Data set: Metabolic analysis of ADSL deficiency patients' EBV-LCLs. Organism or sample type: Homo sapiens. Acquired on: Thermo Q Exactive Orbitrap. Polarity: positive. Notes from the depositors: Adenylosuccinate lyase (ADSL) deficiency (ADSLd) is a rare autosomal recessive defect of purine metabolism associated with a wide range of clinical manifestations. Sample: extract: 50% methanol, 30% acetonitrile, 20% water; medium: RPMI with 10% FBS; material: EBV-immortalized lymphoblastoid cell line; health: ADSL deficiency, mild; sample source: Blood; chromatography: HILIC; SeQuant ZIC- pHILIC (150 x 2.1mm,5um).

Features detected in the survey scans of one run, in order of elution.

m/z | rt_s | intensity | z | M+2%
98.984 | 22 | 2.9e5 | - | -
98.984 | 35 | 2.7e5 | - | -
167.082 | 36 | 1.4e5 | - | -
145.986 | 45 | 1.9e5 | - | -
114.091 | 52 | 1.0e6 | - | -
233.915 | 59 | 2.2e5 | - | -
147.984 | 59 | 9.9e4 | - | -
235.913 | 60 | 2.0e5 | - | -
98.984 | 64 | 3.0e5 | - | -
167.082 | 64 | 1.4e5 | - | -
102.068 | 64 | 9.9e4 | - | -
342.202 | 70 | 1.1e5 | - | -
766.565 | 73 | 1.0e6 | - | -
887.563 | 73 | 3.1e5 | 1 | -
577.519 | 73 | 2.6e5 | - | -
339.289 | 73 | 2.3e5 | - | -
864.573 | 73 | 1.7e5 | - | -
788.545 | 74 | 1.1e6 | 1 | -
812.543 | 74 | 8.1e5 | 1 | -
880.590 | 74 | 6.6e5 | 1 | -
816.573 | 74 | 6.1e5 | 1 | 86
627.534 | 74 | 5.9e5 | 1 | -
878.574 | 74 | 2.6e5 | 1 | -
876.557 | 74 | 2.4e5 | - | -
603.535 | 74 | 2.0e5 | - | -
762.528 | 75 | 9.2e5 | 1 | -
504.320 | 75 | 6.1e5 | - | -
532.351 | 75 | 4.4e5 | - | -
416.267 | 75 | 3.5e5 | - | -
548.346 | 75 | 3.5e5 | - | -
444.299 | 75 | 3.0e5 | - | -
620.404 | 75 | 3.0e5 | - | -
883.606 | 75 | 2.2e5 | - | -
778.572 | 76 | 9.8e5 | - | -
740.522 | 76 | 9.5e5 | - | -
663.452 | 76 | 8.5e5 | 1 | -
858.600 | 76 | 6.9e5 | - | -
538.519 | 76 | 5.7e5 | 1 | -
460.294 | 76 | 5.2e5 | - | -
488.325 | 76 | 5.1e5 | - | -
